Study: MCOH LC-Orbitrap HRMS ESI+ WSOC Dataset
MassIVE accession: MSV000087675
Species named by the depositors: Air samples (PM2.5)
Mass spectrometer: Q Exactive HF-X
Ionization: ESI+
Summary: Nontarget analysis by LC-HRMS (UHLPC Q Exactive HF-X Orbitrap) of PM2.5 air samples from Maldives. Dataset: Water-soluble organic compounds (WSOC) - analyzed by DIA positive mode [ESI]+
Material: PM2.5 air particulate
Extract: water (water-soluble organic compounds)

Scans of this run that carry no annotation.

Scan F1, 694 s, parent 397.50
strong (>30%): 55.0545 59.0606 182.1903
medium (5-30%): 67.0544 79.0590 81.0773 83.0931 89.0658 91.0594 93.0742 95.0535 98.0998 100.1155 105.0711 180.1747 183.1938
weak (<5%): 115.0543 133.0859

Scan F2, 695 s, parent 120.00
strong (>30%): 55.0545 91.0594
medium (5-30%): 50.0155 51.0233 53.0025 53.0389 58.0290 58.0654 59.0732 60.0446 65.0387 67.0544 69.0700 79.0590 81.0773 83.0930 93.0742 95.0535 100.0791 105.0460 105.0711 118.0863

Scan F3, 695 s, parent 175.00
strong (>30%): 55.0546 83.0931 100.1155
medium (5-30%): 84.0956

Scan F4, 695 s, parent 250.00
strong (>30%): 53.0389 55.0545 59.0494 59.0606 65.0387 67.0544 73.0648 79.0590 81.0773 83.0931 91.0594 93.0741 95.0535 95.0899 115.0543 134.0731 135.0440 216.1514
medium (5-30%): 107.0868 116.1070 119.0856 121.1012

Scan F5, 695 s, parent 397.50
strong (>30%): 55.0546 59.0607 182.1904
medium (5-30%): 67.0544 79.0591 81.0773 83.0931 89.0658 91.0595 93.0742 95.0535 98.0998 100.1155 105.0712 180.1748 183.1938
weak (<5%): 53.0389 115.0543 133.0859

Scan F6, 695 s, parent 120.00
strong (>30%): 55.0546 91.0594
medium (5-30%): 50.0155 51.0233 53.0026 53.0389 58.0290 58.0654 59.0732 60.0447 65.0388 67.0544 69.0700 79.0591 81.0773 83.0931 93.0742 95.0535 100.0791 105.0460 105.0712 118.0863

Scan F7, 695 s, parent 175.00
strong (>30%): 55.0546 83.0931 100.1155
medium (5-30%): 84.0956

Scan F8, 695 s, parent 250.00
strong (>30%): 53.0389 55.0546 59.0494 59.0606 65.0387 67.0544 73.0648 79.0590 81.0773 83.0931 91.0594 93.0742 95.0535 95.0899 115.0543 121.1012 134.0731 135.0441 216.1515
medium (5-30%): 105.0712 107.0868 119.0856

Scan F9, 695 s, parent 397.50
strong (>30%): 59.0606 182.1904
medium (5-30%): 55.0545 67.0544 79.0590 81.0773 83.0931 89.0658 91.0594 93.0742 95.0535 98.0998 100.1155 105.0711 180.1747 183.1938
weak (<5%): 115.0543 133.0859

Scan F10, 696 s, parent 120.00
strong (>30%): 55.0546 67.0544 91.0595
medium (5-30%): 50.0155 51.0233 53.0026 53.0389 58.0654 59.0732 60.0447 65.0388 69.0700 79.0591 81.0773 83.0931 93.0742 95.0535 100.0791 105.0460 105.0712 108.0820 118.0863

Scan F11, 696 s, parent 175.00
strong (>30%): 55.0546 83.0931 100.1155
medium (5-30%): 84.0957
weak (<5%): 101.1178

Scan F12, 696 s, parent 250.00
strong (>30%): 53.0389 55.0546 59.0494 59.0606 65.0387 67.0544 73.0648 79.0590 81.0773 83.0931 91.0594 93.0742 95.0535 95.0899 115.0543 134.0731 135.0441 216.1514
medium (5-30%): 69.0700 107.0868 116.1071 121.1012
